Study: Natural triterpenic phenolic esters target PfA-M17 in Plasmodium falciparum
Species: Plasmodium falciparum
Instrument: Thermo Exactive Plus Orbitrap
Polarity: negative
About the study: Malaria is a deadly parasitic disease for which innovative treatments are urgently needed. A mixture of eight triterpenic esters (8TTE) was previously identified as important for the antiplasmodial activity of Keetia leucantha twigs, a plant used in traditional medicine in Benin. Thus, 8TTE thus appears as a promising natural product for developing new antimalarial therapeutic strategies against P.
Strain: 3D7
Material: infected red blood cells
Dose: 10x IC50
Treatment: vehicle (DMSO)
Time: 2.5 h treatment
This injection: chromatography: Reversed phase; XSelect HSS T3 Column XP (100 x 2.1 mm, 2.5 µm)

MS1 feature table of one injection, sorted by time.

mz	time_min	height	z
223.019	9.15	3.1e6	-
185.042	9.15	2.7e6	1
219.086	9.15	2.5e6	-
200.164	9.15	2.4e6	-
184.000	9.15	2.1e6	1
178.972	9.15	1.5e6	-
100.040	9.15	1.2e6	-
127.001	9.15	1.2e6	-
159.065	9.15	1.2e6	1
181.008	9.15	1.1e6	1
155.001	9.15	1.1e6	-
142.019	9.15	9.7e5	-
211.073	9.15	9.4e5	1
195.042	9.15	9.1e5	1
116.972	9.15	8.2e5	-
155.032	9.15	7.0e5	-
171.026	9.15	6.3e5	-
160.998	9.15	5.0e5	-
121.031	9.15	4.7e5	-
205.982	9.15	4.0e5	-
154.927	9.15	3.9e5	-
156.990	9.16	9.5e5	-
194.094	9.18	1.1e6	-
87.008	9.25	1.7e6	-
99.006	9.25	9.0e5	-
218.138	9.27	4.0e6	-
113.021	9.28	5.2e5	-
87.008	9.31	2.6e6	1
169.011	9.31	1.0e6	1
322.043	9.31	5.3e5	1
87.008	9.35	1.9e6	-
89.024	9.38	9.8e5	-
115.039	9.39	1.2e6	1
662.600	9.41	6.7e5	1
540.051	9.42	3.9e5	1
100.040	9.43	1.3e6	-
141.091	9.45	6.0e5	-
308.124	9.53	5.3e5	1
200.165	9.60	2.4e6	-
230.175	9.72	1.1e6	-
177.076	9.76	6.3e5	1
185.042	9.81	1.6e6	-
158.118	9.84	3.8e6	-
218.138	9.84	2.9e6	-
161.045	9.88	6.7e5	1
223.019	9.95	2.0e6	-
217.002	9.96	1.4e6	-
218.138	10.09	2.4e6	-
145.050	10.10	2.1e6	1
168.990	10.15	1.0e6	1
218.138	10.17	2.4e6	-
185.042	10.18	1.5e6	-
217.002	10.18	1.5e6	-
230.175	10.23	1.4e6	-
158.118	10.28	3.4e6	-
218.138	10.28	2.3e6	-
230.175	10.28	1.5e6	-
217.002	10.32	1.6e6	-
185.042	10.35	1.6e6	-
217.001	10.41	1.7e6	-
158.118	10.42	3.2e6	-
218.138	10.45	2.3e6	-
185.042	10.45	1.5e6	-
245.113	10.45	8.1e5	1
352.063	10.48	5.4e5	1
218.138	10.49	2.3e6	-
223.019	10.50	2.0e6	-
218.138	10.52	2.3e6	-
217.001	10.52	1.8e6	-
214.175	10.66	6.6e5	-
143.034	10.67	5.5e5	-
298.162	10.73	4.8e5	-
282.167	10.73	4.1e5	-
218.138	10.75	2.4e6	-
214.185	10.76	6.2e5	1
218.138	10.82	2.5e6	-
223.019	10.82	2.2e6	-
217.001	10.82	1.9e6	-
310.168	10.82	9.5e5	-
185.042	10.83	1.7e6	-
277.201	10.83	5.7e5	-
123.021	10.85	4.7e5	-
429.368	10.86	6.5e5	1
216.186	10.86	4.1e5	-
405.030	10.92	3.7e5	1
219.086	10.94	1.0e6	-
275.201	10.94	9.9e5	1
223.019	10.97	2.0e6	-
217.001	10.97	1.9e6	-
274.201	10.97	1.1e6	-
242.175	10.97	8.7e5	1
218.138	10.99	3.0e6	-
313.079	11.00	7.1e5	1
214.185	11.02	6.1e5	-
390.284	11.03	9.4e5	-
214.175	11.03	7.7e5	-
201.024	11.04	9.4e5	-
218.138	11.07	3.5e6	-
185.042	11.07	1.5e6	-
235.117	11.08	1.1e6	-
